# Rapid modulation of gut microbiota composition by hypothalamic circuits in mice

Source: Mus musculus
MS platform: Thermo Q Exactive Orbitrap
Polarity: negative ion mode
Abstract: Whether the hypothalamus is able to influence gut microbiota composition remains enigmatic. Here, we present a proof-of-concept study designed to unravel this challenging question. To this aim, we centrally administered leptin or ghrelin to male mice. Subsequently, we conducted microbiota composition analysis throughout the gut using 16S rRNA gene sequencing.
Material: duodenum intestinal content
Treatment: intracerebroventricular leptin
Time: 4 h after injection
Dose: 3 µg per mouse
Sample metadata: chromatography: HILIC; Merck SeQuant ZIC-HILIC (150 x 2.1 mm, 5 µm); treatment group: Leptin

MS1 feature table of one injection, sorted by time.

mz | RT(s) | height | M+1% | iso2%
323.1285 | 64 | 3.1e5 | - | -
96.0100 | 64 | 2.9e5 | - | -
166.0156 | 64 | 2.3e5 | - | -
554.3169 | 64 | 1.6e5 | - | -
91.0095 | 64 | 1.1e5 | - | -
370.2789 | 64 | 1.1e5 | - | -
129.0204 | 64 | 9.7e4 | - | -
342.2477 | 64 | 8.4e4 | - | -
556.3325 | 64 | 6.0e4 | - | -
331.1223 | 67 | 6.0e5 | - | -
278.1068 | 67 | 5.2e5 | - | -
217.0658 | 67 | 2.7e5 | - | -
132.0501 | 67 | 2.1e5 | - | -
280.0608 | 67 | 2.1e5 | - | -
137.0005 | 67 | 1.1e5 | - | -
211.0984 | 67 | 9.1e4 | - | -
443.2573 | 67 | 5.2e4 | - | -
388.9694 | 67 | 4.7e4 | - | -
861.5537 | 67 | 4.5e4 | - | -
164.0478 | 67 | 4.3e4 | - | -
195.0519 | 67 | 3.5e4 | - | -
122.0261 | 67 | 2.8e4 | - | -
138.0209 | 71 | 5.5e5 | - | -
148.0450 | 71 | 5.0e5 | - | -
185.0828 | 71 | 3.6e5 | - | -
257.1759 | 71 | 2.9e5 | - | -
134.8960 | 71 | 2.9e5 | - | -
254.0800 | 71 | 1.3e5 | - | -
136.0528 | 71 | 7.4e4 | - | -
153.0317 | 71 | 7.4e4 | - | -
156.0063 | 71 | 6.9e4 | - | -
140.0114 | 71 | 6.7e4 | - | -
259.1294 | 71 | 6.0e4 | - | -
69.0095 | 71 | 4.7e4 | - | -
82.9466 | 71 | 4.0e4 | - | -
221.0129 | 74 | 6.6e5 | - | -
141.9249 | 74 | 6.0e5 | - | -
281.0990 | 74 | 5.4e5 | - | -
233.1550 | 74 | 3.1e5 | - | -
121.0057 | 74 | 3.0e5 | - | -
118.0173 | 74 | 1.6e5 | - | -
109.0420 | 74 | 1.1e5 | - | -
171.0675 | 74 | 1.0e5 | - | -
63.9925 | 74 | 9.4e4 | - | -
169.0881 | 74 | 5.4e4 | - | -
256.0773 | 74 | 4.8e4 | - | -
90.0285 | 74 | 4.5e4 | - | -
434.2038 | 74 | 3.9e4 | - | -
201.1140 | 77 | 7.5e5 | - | -
218.9657 | 77 | 6.3e5 | - | -
79.9573 | 77 | 2.5e5 | - | -
185.1192 | 77 | 1.1e5 | - | -
255.2329 | 77 | 7.0e4 | - | -
110.9771 | 77 | 6.8e4 | - | -
287.0358 | 81 | 7.5e5 | - | -
71.0139 | 81 | 3.9e5 | - | -
387.2391 | 81 | 3.7e5 | - | -
134.0009 | 81 | 3.0e5 | - | -
113.0258 | 81 | 2.7e5 | - | -
159.0674 | 81 | 2.0e5 | - | -
369.2286 | 81 | 1.9e5 | - | -
383.2078 | 81 | 1.7e5 | - | -
367.2131 | 81 | 1.6e5 | - | -
502.3248 | 81 | 1.6e5 | - | -
191.0105 | 81 | 1.5e5 | - | -
164.0727 | 81 | 7.7e4 | - | -
100.0049 | 81 | 6.9e4 | - | -
283.1549 | 84 | 6.4e5 | - | -
144.9247 | 84 | 5.9e5 | - | -
214.1091 | 84 | 5.9e5 | - | -
389.2547 | 84 | 5.4e5 | - | -
161.0830 | 84 | 3.2e5 | - | -
94.0054 | 84 | 2.0e5 | - | -
91.0271 | 84 | 9.5e4 | - | -
135.0214 | 84 | 9.2e4 | - | -
242.1401 | 87 | 5.8e5 | - | -
156.0676 | 87 | 3.3e5 | - | -
165.0314 | 87 | 1.9e5 | - | -
209.0495 | 87 | 1.7e5 | - | -
352.0581 | 91 | 6.7e5 | - | -
96.9611 | 91 | 5.9e5 | - | -
176.0395 | 91 | 5.6e5 | - | -
403.2351 | 91 | 4.6e5 | - | -
171.0786 | 91 | 3.8e5 | - | -
116.9084 | 91 | 2.8e5 | - | -
233.0493 | 91 | 2.7e5 | - | -
118.9054 | 91 | 2.6e5 | - | -
87.0093 | 91 | 2.3e5 | - | -
142.0521 | 91 | 2.1e5 | - | -
183.0053 | 91 | 1.9e5 | - | -
162.9835 | 91 | 1.2e5 | - | -
191.9949 | 91 | 9.6e4 | - | -
151.0412 | 91 | 8.4e4 | - | -
326.2088 | 94 | 6.7e5 | - | -
421.2002 | 94 | 6.0e5 | - | -
416.2116 | 94 | 5.2e5 | - | -
88.0412 | 94 | 4.0e5 | - | -
404.0445 | 94 | 3.5e5 | - | -
370.1694 | 94 | 3.2e5 | - | -
395.2081 | 94 | 1.7e5 | - | -
256.0131 | 94 | 9.9e4 | - | -
84.9912 | 94 | 6.0e4 | - | -
261.0913 | 97 | 5.0e5 | - | -
188.9505 | 97 | 4.0e5 | - | -
340.2245 | 97 | 3.7e5 | - | -
278.1067 | 97 | 3.6e5 | - | -
363.0180 | 97 | 2.4e5 | - | -
367.0133 | 97 | 2.1e5 | - | -
401.2187 | 100 | 8.2e5 | 23 | -
425.2771 | 100 | 6.6e5 | - | -
260.0232 | 100 | 6.1e5 | - | -
261.0072 | 100 | 4.8e5 | - | -
208.9863 | 100 | 4.7e5 | - | -
236.0052 | 100 | 4.2e5 | - | -
469.2807 | 100 | 2.0e5 | - | -
346.1334 | 100 | 8.2e4 | - | -
144.9610 | 100 | 6.5e4 | - | -
173.0467 | 100 | 5.7e4 | - | -
128.9343 | 104 | 8.6e5 | - | -
237.0617 | 104 | 5.8e5 | - | -
387.2025 | 104 | 5.6e5 | - | -
388.1798 | 104 | 4.5e5 | - | -
762.5758 | 104 | 3.0e5 | - | -
137.0369 | 104 | 2.3e5 | - | -
358.1696 | 104 | 2.2e5 | - | -
311.0233 | 104 | 2.1e5 | - | -
290.1065 | 104 | 1.5e5 | - | -
188.0936 | 107 | 5.2e5 | - | -
71.0139 | 107 | 5.2e5 | - | -
133.0519 | 107 | 4.5e5 | - | -
187.0259 | 107 | 4.4e5 | - | -
379.2127 | 107 | 3.9e5 | - | -
377.1971 | 107 | 3.4e5 | - | -
84.0096 | 107 | 2.9e5 | - | -
465.3216 | 107 | 1.7e5 | - | -
229.0045 | 107 | 1.7e5 | - | -
75.0088 | 107 | 1.5e5 | - | -
353.0339 | 107 | 1.4e5 | - | -
303.0833 | 107 | 1.4e5 | - | -
159.0310 | 107 | 1.4e5 | - | -
492.2783 | 107 | 1.3e5 | - | -
411.2614 | 107 | 8.6e4 | - | -
110.0009 | 107 | 6.4e4 | - | -
220.9627 | 107 | 4.6e4 | - | -
111.0100 | 110 | 5.0e5 | - | -
275.0350 | 110 | 3.9e5 | - | -
152.9875 | 110 | 2.8e5 | - | -
229.1196 | 110 | 2.3e5 | - | -
388.1549 | 110 | 7.5e4 | - | -
136.0163 | 110 | 4.4e4 | - | -
269.0245 | 114 | 8.7e5 | - | -
277.0594 | 114 | 7.5e5 | - | -
527.2674 | 114 | 7.1e5 | - | -
482.2944 | 114 | 6.8e5 | - | -
317.0338 | 114 | 5.3e5 | - | -
374.1645 | 114 | 5.2e5 | 17 | -
416.2113 | 114 | 4.7e5 | - | -
418.2272 | 114 | 3.9e5 | 30 | -
629.3351 | 114 | 3.8e5 | - | -
371.1939 | 114 | 3.5e5 | - | -
213.0411 | 114 | 3.2e5 | - | -
231.9319 | 114 | 2.8e5 | - | -
417.2138 | 114 | 2.7e5 | - | -
370.1691 | 114 | 2.6e5 | - | -
153.0204 | 114 | 2.1e5 | - | -
127.0413 | 114 | 2.1e5 | - | -
344.1540 | 114 | 2.0e5 | - | -
392.1577 | 114 | 1.4e5 | - | -
414.2214 | 114 | 1.2e5 | - | -
529.2821 | 114 | 1.2e5 | - | -
88.9879 | 114 | 8.6e4 | - | -
365.1976 | 114 | 8.3e4 | - | -
193.0183 | 117 | 8.9e5 | - | -
178.8814 | 117 | 8.2e5 | - | -
253.0176 | 117 | 7.9e5 | - | -
251.0594 | 117 | 6.0e5 | - | -
362.1641 | 117 | 3.7e5 | - | -
259.0224 | 117 | 2.8e5 | - | -
411.2027 | 117 | 1.9e5 | - | -
386.1644 | 117 | 1.3e5 | - | -
113.0258 | 117 | 1.1e5 | - | -
387.1681 | 117 | 1.0e5 | - | -
348.1861 | 117 | 8.5e4 | - | -
126.9302 | 117 | 4.8e4 | - | -
227.1041 | 120 | 7.4e5 | - | -
291.0356 | 120 | 5.4e5 | - | -
401.2184 | 120 | 4.4e5 | - | -
180.8799 | 120 | 3.7e5 | - | -
412.1800 | 120 | 3.0e5 | - | -
390.1591 | 120 | 2.9e5 | - | -
298.1772 | 120 | 2.1e5 | - | -
595.2758 | 120 | 1.4e5 | - | -
175.0257 | 123 | 8.4e5 | - | -
124.9893 | 123 | 7.5e5 | - | -
83.0143 | 123 | 4.1e5 | - | -
127.0050 | 123 | 4.1e5 | - | -
101.0254 | 123 | 3.7e5 | - | -
157.0152 | 123 | 3.5e5 | - | -
60.2541 | 123 | 3.3e5 | - | -
478.3171 | 123 | 2.7e5 | - | -
247.0759 | 123 | 2.1e5 | - | -
117.0571 | 123 | 2.1e5 | - | -
378.1594 | 123 | 1.8e5 | - | -
61.9863 | 123 | 1.7e5 | - | -
91.9907 | 123 | 1.6e5 | - | -
368.9370 | 123 | 1.6e5 | - | -
366.9396 | 123 | 1.5e5 | - | -
172.0275 | 123 | 8.0e4 | - | -
73.9708 | 123 | 7.2e4 | - | -
423.2748 | 123 | 5.2e4 | - | -
442.2304 | 127 | 3.8e5 | 23 | -
525.2522 | 127 | 3.5e5 | - | -
74.0249 | 127 | 3.1e5 | - | -
383.1714 | 127 | 3.0e5 | - | -
162.0241 | 127 | 2.3e5 | - | -
352.1260 | 127 | 1.8e5 | - | -
300.9523 | 127 | 1.8e5 | - | -
385.0811 | 127 | 1.1e5 | - | -
504.2182 | 127 | 1.0e5 | - | -
258.0253 | 127 | 1.0e5 | - | -
515.3050 | 127 | 9.2e4 | - | -
532.2439 | 130 | 6.5e5 | - | -
289.0862 | 130 | 6.3e5 | - | -
182.9805 | 130 | 2.4e5 | - | -
631.3508 | 130 | 2.4e5 | - | -
330.1496 | 130 | 1.3e5 | - | -
119.9774 | 130 | 1.2e5 | - | -
399.1666 | 130 | 1.2e5 | - | -
377.1973 | 130 | 1.1e5 | - | -
464.3020 | 133 | 3.1e5 | - | -
174.0603 | 133 | 2.6e5 | - | -
224.0568 | 133 | 2.0e5 | - | -
277.0864 | 133 | 1.9e5 | - | -
397.2459 | 133 | 1.8e5 | - | -
841.5068 | 133 | 1.7e5 | - | -
402.1960 | 133 | 8.7e4 | - | -
121.0308 | 133 | 6.8e4 | - | -
183.0549 | 133 | 6.7e4 | - | -
136.0529 | 133 | 5.0e4 | - | -
181.0517 | 137 | 7.0e5 | - | -
376.1441 | 137 | 6.6e5 | 17 | -
491.2288 | 137 | 6.0e5 | - | -
454.2672 | 137 | 5.0e5 | - | -
330.1673 | 137 | 4.4e5 | - | -
209.0132 | 137 | 3.4e5 | - | -
442.1908 | 137 | 3.2e5 | - | -
182.9813 | 137 | 2.9e5 | - | -
349.0028 | 137 | 2.7e5 | - | -
366.1440 | 137 | 2.4e5 | - | -
427.2342 | 137 | 2.0e5 | - | -
427.2570 | 137 | 8.9e4 | - | -
140.0366 | 137 | 6.5e4 | - | -
126.0321 | 137 | 4.7e4 | - | -
381.2286 | 140 | 6.4e5 | 23 | 68
275.0706 | 140 | 4.9e5 | - | -
390.1961 | 140 | 4.8e5 | 23 | -
146.0472 | 140 | 4.3e5 | - | -
490.2433 | 140 | 3.9e5 | - | -
229.1197 | 140 | 3.7e5 | - | -
374.1284 | 140 | 3.5e5 | - | -
356.1542 | 140 | 2.9e5 | - | -
328.1881 | 140 | 2.5e5 | - | -
249.0077 | 140 | 2.2e5 | - | -
215.1041 | 140 | 1.8e5 | - | -
379.0860 | 140 | 1.4e5 | - | -
411.2614 | 140 | 1.2e5 | - | -
413.2403 | 140 | 1.1e5 | - | -
156.0064 | 140 | 9.6e4 | - | -
229.0098 | 140 | 8.0e4 | - | -
388.1803 | 143 | 7.9e5 | 21 | -
819.5186 | 143 | 7.5e5 | 38 | 25
347.1352 | 143 | 5.4e5 | - | -
417.2139 | 143 | 4.5e5 | - | -
793.5050 | 143 | 3.5e5 | 43 | -
369.0655 | 143 | 2.9e5 | - | -
242.9470 | 143 | 2.8e5 | - | -
223.0578 | 143 | 2.7e5 | - | -
178.0005 | 143 | 2.5e5 | - | -
503.2138 | 143 | 2.3e5 | - | -
289.0200 | 143 | 2.2e5 | - | -
298.9998 | 143 | 2.0e5 | - | -
795.5207 | 143 | 1.9e5 | - | -
425.1822 | 143 | 1.8e5 | - | -
245.1145 | 143 | 1.8e5 | - | -
244.9441 | 143 | 1.8e5 | - | -
356.1828 | 143 | 1.7e5 | - | -
345.1197 | 143 | 1.7e5 | - | -
191.0208 | 143 | 1.3e5 | - | -
174.0783 | 143 | 8.6e4 | - | -
358.1986 | 143 | 8.2e4 | - | -
162.8951 | 143 | 7.6e4 | - | -
439.0705 | 143 | 7.5e4 | - | -
307.0308 | 143 | 6.9e4 | - | -
334.1333 | 147 | 5.8e5 | 20 | -
376.1800 | 147 | 4.1e5 | - | -
495.2236 | 147 | 3.8e5 | - | -
197.9763 | 147 | 3.1e5 | - | -
540.3356 | 147 | 2.8e5 | - | -
357.1783 | 147 | 2.4e5 | - | -
373.1517 | 147 | 1.3e5 | - | -
90.9816 | 147 | 1.2e5 | - | -
372.1781 | 147 | 1.1e5 | - | -
494.2239 | 147 | 6.9e4 | - | -
451.1977 | 150 | 1.8e5 | - | -
262.0025 | 153 | 9.0e5 | - | -
273.0380 | 153 | 8.6e5 | - | -
263.0440 | 153 | 5.7e5 | - | -
381.1364 | 153 | 5.6e5 | - | -
413.2185 | 153 | 4.7e5 | - | -
389.2186 | 153 | 2.6e5 | - | -
183.0053 | 153 | 1.8e5 | - | -
445.2082 | 153 | 1.5e5 | - | -
102.0207 | 153 | 1.2e5 | - | -
203.0207 | 153 | 9.2e4 | - | -
178.0520 | 153 | 4.4e4 | - | -
723.4995 | 156 | 8.9e5 | - | -
431.2293 | 156 | 8.6e5 | 23 | -
246.9920 | 156 | 7.4e5 | - | -
128.0190 | 156 | 7.1e5 | - | -
145.0519 | 156 | 7.1e5 | - | -
133.0520 | 156 | 7.0e5 | - | -
427.1975 | 156 | 5.8e5 | 21 | -
369.2148 | 156 | 5.8e5 | - | -
320.1176 | 156 | 5.6e5 | - | -
510.2903 | 156 | 4.9e5 | - | -
368.1177 | 156 | 4.8e5 | - | -
661.3600 | 156 | 4.8e5 | - | -
245.9843 | 156 | 4.6e5 | - | -
538.3200 | 156 | 4.5e5 | - | -
150.9816 | 156 | 4.5e5 | - | -
130.9313 | 156 | 4.3e5 | - | -
83.0255 | 156 | 4.1e5 | - | -
66.0097 | 156 | 3.9e5 | - | -
529.2837 | 156 | 3.8e5 | - | -
202.0729 | 156 | 3.5e5 | - | -
84.0096 | 156 | 3.5e5 | - | -
386.1649 | 156 | 3.4e5 | - | -
403.1984 | 156 | 3.4e5 | - | -
306.1383 | 156 | 3.3e5 | - | -
142.0522 | 156 | 3.2e5 | - | -
304.1227 | 156 | 3.1e5 | - | -
301.1407 | 156 | 2.7e5 | - | -
348.1491 | 156 | 2.6e5 | - | -
251.0597 | 156 | 2.5e5 | - | -
82.9466 | 156 | 2.3e5 | - | -
241.0487 | 156 | 2.3e5 | - | -
96.0099 | 156 | 2.3e5 | - | -
318.1020 | 156 | 2.3e5 | - | -
265.1478 | 156 | 2.3e5 | - | -
229.1197 | 156 | 2.3e5 | - | -
437.1814 | 156 | 2.2e5 | - | -
332.1177 | 156 | 2.2e5 | - | -
259.0224 | 156 | 2.2e5 | - | -
374.1649 | 156 | 2.1e5 | - | -
131.0363 | 156 | 2.1e5 | - | -
159.0311 | 156 | 2.0e5 | - | -
292.1224 | 156 | 2.0e5 | - | -
79.9567 | 156 | 2.0e5 | - | -
105.0205 | 156 | 2.0e5 | - | -
144.9246 | 156 | 2.0e5 | - | -
311.1688 | 156 | 2.0e5 | - | -
221.0307 | 156 | 2.0e5 | - | -
296.9818 | 156 | 1.9e5 | - | -
139.0050 | 156 | 1.9e5 | - | -
492.2429 | 156 | 1.9e5 | - | -
410.1683 | 156 | 1.8e5 | - | -
136.9926 | 156 | 1.8e5 | - | -
355.1992 | 156 | 1.8e5 | - | -
464.1997 | 156 | 1.8e5 | - | -
172.0085 | 156 | 1.6e5 | - | -
391.2708 | 156 | 1.6e5 | - | -
384.1491 | 156 | 1.6e5 | - | -
545.2774 | 156 | 1.5e5 | - | -
304.0861 | 156 | 1.5e5 | - | -
72.9933 | 156 | 1.5e5 | - | -
152.9787 | 156 | 1.5e5 | - | -
316.1517 | 156 | 1.5e5 | - | -
579.3904 | 156 | 1.5e5 | - | -
205.0724 | 156 | 1.4e5 | - | -
346.1334 | 156 | 1.4e5 | - | -
432.2086 | 156 | 1.4e5 | - | -
115.0414 | 156 | 1.3e5 | - | -
84.9436 | 156 | 1.3e5 | - | -
408.2068 | 156 | 1.3e5 | - | -
443.2512 | 156 | 1.3e5 | - | -
441.2141 | 156 | 1.3e5 | - | -
118.9054 | 156 | 1.3e5 | - | -
552.2992 | 156 | 1.3e5 | - | -
145.0632 | 156 | 1.2e5 | - | -
285.0075 | 156 | 1.2e5 | - | -
126.0210 | 156 | 1.2e5 | - | -
261.0191 | 156 | 9.8e4 | - | -
165.0202 | 156 | 9.6e4 | - | -
159.0675 | 156 | 8.6e4 | - | -
271.0046 | 156 | 8.6e4 | - | -
415.2346 | 156 | 8.5e4 | - | -
69.0095 | 156 | 8.1e4 | - | -
418.1922 | 156 | 7.5e4 | - | -
647.3455 | 156 | 6.6e4 | - | -
152.9971 | 156 | 6.2e4 | - | -
